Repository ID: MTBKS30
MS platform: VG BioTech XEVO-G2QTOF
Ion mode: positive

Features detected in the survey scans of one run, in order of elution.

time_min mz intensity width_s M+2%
5.82 239.163 2.5e2 12 -
5.84 1217.295 5.0e2 7 -
5.84 652.198 3.3e2 8 -
5.84 1141.357 3.3e2 9 -
5.84 714.216 1.6e2 13 -
5.84 649.305 1.4e2 12 -
5.87 188.960 1.2e2 14 -
5.89 591.154 3.1e2 12 -
5.89 745.135 2.5e2 12 -
5.89 460.164 2.3e2 9 -
5.89 123.117 1.5e2 10 -
5.89 644.241 1.4e2 11 -
5.93 633.294 3.8e2 8 -
5.93 749.128 2.8e2 11 -
5.93 164.040 1.3e2 12 -
5.93 928.462 1.3e2 6 -
5.95 651.190 2.9e2 3 -
5.95 469.247 2.7e2 6 -
5.95 221.189 2.6e2 11 -
5.95 467.239 1.7e2 9 -
5.95 202.168 1.4e2 8 -
5.96 147.116 3.3e2 5 -
5.96 625.376 2.6e2 6 -
5.96 301.215 2.2e2 3 -
5.97 112.020 3.0e2 5 -
5.97 186.953 2.0e2 9 -
5.97 515.234 1.8e2 3 -
5.97 543.238 1.5e2 7 -
5.97 644.255 1.4e2 1 -
5.98 585.169 3.0e2 14 -
5.98 525.208 1.5e2 11 -
5.98 662.295 1.4e2 3 -
5.98 128.948 1.3e2 5 -
5.99 565.198 1.8e2 6 -
5.99 567.286 1.2e2 2 -
5.99 171.142 1.2e2 2 -
5.99 121.099 1.2e2 18 -
5.99 662.247 3.9e2 3 -
5.99 451.222 1.4e2 5 -
5.99 1082.612 1.3e2 7 -
6.00 269.224 2.9e2 6 -
6.00 130.008 2.8e2 9 -
6.00 169.978 2.0e2 11 -
6.00 287.231 1.2e2 3 -
6.01 324.081 3.3e2 6 -
6.01 573.266 3.2e2 5 -
6.01 546.233 2.3e2 6 -
6.01 130.966 1.8e2 18 -
6.01 157.120 1.3e2 8 -
6.03 526.210 4.4e2 5 -
6.03 570.233 3.8e2 4 -
6.03 379.340 3.5e2 4 -
6.03 224.168 2.1e2 7 -
6.03 573.240 2.0e2 5 -
6.03 149.931 1.9e2 5 -
6.03 525.187 1.4e2 6 -
6.07 133.099 2.2e2 5 -
6.07 947.524 1.8e2 9 -
6.07 551.162 1.7e2 4 -
6.07 1082.299 1.4e2 4 -
6.07 139.990 1.3e2 7 -
6.08 211.128 4.9e2 5 -
6.08 147.118 1.6e2 4 -
6.08 186.958 1.4e2 5 -
6.08 195.137 1.2e2 6 -
6.08 184.987 2.2e2 9 -
6.08 1262.856 1.8e2 7 -
6.08 265.179 1.5e2 7 -
6.08 154.991 1.4e2 8 -
6.08 90.506 1.2e2 3 -
6.08 224.157 1.2e2 4 -
6.09 130.011 1.7e2 3 -
6.09 139.111 1.2e2 8 -
6.10 1082.457 4.4e2 5 -
6.10 1082.598 4.1e2 5 -
6.10 1082.895 3.0e2 2 -
6.10 620.215 2.0e2 4 -
6.10 513.221 1.6e2 4 -
6.10 623.205 1.4e2 2 -
6.11 525.217 3.4e2 2 -
6.11 610.183 2.5e2 6 -
6.11 605.199 2.0e2 3 -
6.11 545.209 2.0e2 2 -
6.11 441.305 1.8e2 3 -
6.11 513.205 1.9e2 3 -
6.11 569.184 1.6e2 6 -
6.11 495.209 1.2e2 3 -
6.12 251.139 2.3e2 4 -
6.12 143.038 2.0e2 6 -
6.12 1082.333 1.4e2 1 -
6.12 495.196 1.2e2 2 -
6.12 102.013 1.9e2 1 -
6.12 1082.615 1.7e2 3 -
6.12 543.272 1.4e2 4 -
6.13 491.181 2.6e2 4 -
6.13 483.217 1.6e2 3 -
6.13 567.171 1.6e2 2 -
6.13 190.955 1.3e2 1 -
6.13 1262.525 1.5e2 3 -
6.13 648.205 1.3e2 2 -
